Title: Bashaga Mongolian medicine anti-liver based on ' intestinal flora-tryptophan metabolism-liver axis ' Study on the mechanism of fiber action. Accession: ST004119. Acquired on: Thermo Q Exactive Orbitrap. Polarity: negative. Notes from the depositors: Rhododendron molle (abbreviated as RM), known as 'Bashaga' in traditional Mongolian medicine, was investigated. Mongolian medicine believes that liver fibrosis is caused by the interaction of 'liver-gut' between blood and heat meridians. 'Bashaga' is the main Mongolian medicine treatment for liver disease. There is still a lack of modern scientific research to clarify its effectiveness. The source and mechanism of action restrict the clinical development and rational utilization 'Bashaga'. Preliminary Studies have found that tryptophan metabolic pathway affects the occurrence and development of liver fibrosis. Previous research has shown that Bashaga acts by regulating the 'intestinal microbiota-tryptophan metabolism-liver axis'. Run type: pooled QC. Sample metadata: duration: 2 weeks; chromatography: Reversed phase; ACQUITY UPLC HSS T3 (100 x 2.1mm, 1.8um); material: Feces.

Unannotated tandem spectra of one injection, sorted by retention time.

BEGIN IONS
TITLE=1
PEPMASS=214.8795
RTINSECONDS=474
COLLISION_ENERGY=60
61.9869 61
75.9572 6
99.9243 10
122.8927 61
144.0078 100
186.0011 7
END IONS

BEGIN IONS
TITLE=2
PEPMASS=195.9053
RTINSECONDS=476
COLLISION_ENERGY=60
51.9163 2
54.0463 2
61.9868 4
103.9191 16
121.9890 2
160.8411 100
161.8416 3
END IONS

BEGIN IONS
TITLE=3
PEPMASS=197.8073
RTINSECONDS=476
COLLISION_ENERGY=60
56.0433 2
61.9869 15
65.0300 2
85.9309 2
90.8633 2
160.8410 38
162.8381 100
END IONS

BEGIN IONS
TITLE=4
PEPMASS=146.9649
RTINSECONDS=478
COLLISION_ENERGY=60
58.9575 3
61.9869 100
87.9239 6
END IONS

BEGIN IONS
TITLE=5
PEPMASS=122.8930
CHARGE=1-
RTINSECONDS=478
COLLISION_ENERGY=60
53.4538 21
64.2959 24
65.2653 21
66.3001 21
69.7995 25
71.2736 21
91.7216 26
92.3435 100
END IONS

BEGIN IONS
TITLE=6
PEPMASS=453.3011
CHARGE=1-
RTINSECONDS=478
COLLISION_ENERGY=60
78.9576 100
99.9242 24
130.9011 20
155.8687 22
320.9188 22
380.1826 23
END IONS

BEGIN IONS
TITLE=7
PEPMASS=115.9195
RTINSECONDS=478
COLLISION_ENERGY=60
97.9299 1
99.9244 100
100.9245 4
115.9194 9
END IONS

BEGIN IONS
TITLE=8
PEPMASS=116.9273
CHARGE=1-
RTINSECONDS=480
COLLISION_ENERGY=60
99.9244 100
100.9245 12
116.9272 15
END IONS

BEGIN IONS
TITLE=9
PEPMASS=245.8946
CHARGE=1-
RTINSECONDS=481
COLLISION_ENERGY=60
61.9869 100
66.0559 1
68.8743 2
80.4969 2
92.3402 5
92.3456 3
98.8350 2
109.4139 2
187.7501 2
241.7575 2
END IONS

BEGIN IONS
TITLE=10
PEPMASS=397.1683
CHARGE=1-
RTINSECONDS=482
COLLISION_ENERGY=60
74.0232 6
76.0310 6
99.9244 100
100.9243 9
111.1350 5
113.8760 6
115.9194 22
116.9273 79
292.1443 6
END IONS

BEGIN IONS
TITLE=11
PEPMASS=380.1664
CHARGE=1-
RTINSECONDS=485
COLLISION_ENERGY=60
55.4220 7
61.3742 7
74.7703 7
78.8498 8
85.2550 7
92.3417 37
99.9244 100
113.6394 8
139.8401 9
203.4007 10
END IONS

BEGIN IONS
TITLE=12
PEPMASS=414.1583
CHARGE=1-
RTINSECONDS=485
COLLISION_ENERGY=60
61.9869 100
79.0273 20
85.0298 20
314.8260 20
END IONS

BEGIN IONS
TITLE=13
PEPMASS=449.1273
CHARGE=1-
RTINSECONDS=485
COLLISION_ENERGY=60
61.9869 100
70.0469 15
150.1158 18
306.9513 18
434.2352 16
END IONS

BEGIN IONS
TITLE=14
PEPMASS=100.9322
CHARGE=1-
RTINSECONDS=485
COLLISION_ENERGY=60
99.9244 100
100.9244 9
100.9321 6
100.9595 4
END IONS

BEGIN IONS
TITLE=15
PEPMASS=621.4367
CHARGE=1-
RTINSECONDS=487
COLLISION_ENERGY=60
71.0889 83
117.0891 76
317.9836 88
461.1858 100
END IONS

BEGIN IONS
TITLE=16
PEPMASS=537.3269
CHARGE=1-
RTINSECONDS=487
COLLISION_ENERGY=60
65.0106 16
78.8697 16
78.9576 100
79.9557 76
95.9509 83
96.9588 30
423.3071 20
537.3258 26
END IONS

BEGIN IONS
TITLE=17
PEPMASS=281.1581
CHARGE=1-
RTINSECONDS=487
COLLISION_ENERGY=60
52.0585 88
64.0729 85
67.0472 90
140.8507 100
END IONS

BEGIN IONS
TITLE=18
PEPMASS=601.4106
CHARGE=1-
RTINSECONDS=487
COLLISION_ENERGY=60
99.9245 86
100.0534 78
139.0570 84
315.7173 84
332.0529 87
336.1581 100
426.3533 100
555.7515 89
END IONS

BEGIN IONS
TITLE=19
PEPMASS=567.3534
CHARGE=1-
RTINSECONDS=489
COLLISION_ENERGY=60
51.0790 19
57.0332 28
71.0125 29
78.9572 32
85.9767 25
91.9566 28
119.9456 29
125.8721 100
175.8977 28
329.3525 30
374.6888 32
467.2619 32
481.6653 28
END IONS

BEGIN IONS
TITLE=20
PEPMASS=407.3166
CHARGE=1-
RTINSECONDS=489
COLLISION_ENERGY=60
81.0330 100
82.0799 84
182.2176 78
367.0508 97
391.4732 83
END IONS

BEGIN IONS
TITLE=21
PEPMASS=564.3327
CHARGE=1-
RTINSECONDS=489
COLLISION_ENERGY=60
116.0493 100
144.0442 79
183.0560 14
462.9510 14
543.9280 12
END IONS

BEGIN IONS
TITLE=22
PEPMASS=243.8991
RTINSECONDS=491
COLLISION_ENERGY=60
61.9869 100
89.9244 2
92.3421 2
119.9227 2
END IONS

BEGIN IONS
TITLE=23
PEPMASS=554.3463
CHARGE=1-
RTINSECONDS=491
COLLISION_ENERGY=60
61.9869 100
67.0309 7
78.9574 38
83.0630 8
92.8617 7
166.8178 8
202.2254 8
END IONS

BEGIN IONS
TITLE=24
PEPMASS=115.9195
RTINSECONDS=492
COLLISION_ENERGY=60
97.9300 1
99.9244 100
100.9245 4
115.9194 10
END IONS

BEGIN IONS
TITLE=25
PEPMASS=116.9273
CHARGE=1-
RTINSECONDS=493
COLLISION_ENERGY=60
99.9244 100
100.9245 12
101.9225 1
116.9271 14
END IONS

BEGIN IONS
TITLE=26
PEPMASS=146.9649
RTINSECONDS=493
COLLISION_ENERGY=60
61.9869 100
87.9241 3
END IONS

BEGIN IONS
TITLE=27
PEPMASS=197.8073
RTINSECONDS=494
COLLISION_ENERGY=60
61.9869 16
99.9246 2
160.8407 33
162.8381 100
195.8393 2
END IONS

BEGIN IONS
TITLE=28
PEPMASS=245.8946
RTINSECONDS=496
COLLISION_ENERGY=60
61.9869 100
92.3430 6
150.7966 1
END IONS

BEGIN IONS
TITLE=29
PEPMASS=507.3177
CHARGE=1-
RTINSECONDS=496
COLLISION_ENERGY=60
55.6306 16
56.7599 17
81.4606 18
92.3440 100
282.1720 22
286.3016 22
454.2590 21
END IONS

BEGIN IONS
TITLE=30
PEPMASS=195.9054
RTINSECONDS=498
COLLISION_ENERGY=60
61.9868 13
103.9189 52
116.9360 3
140.0187 2
160.8411 100
166.0499 2
169.0233 3
END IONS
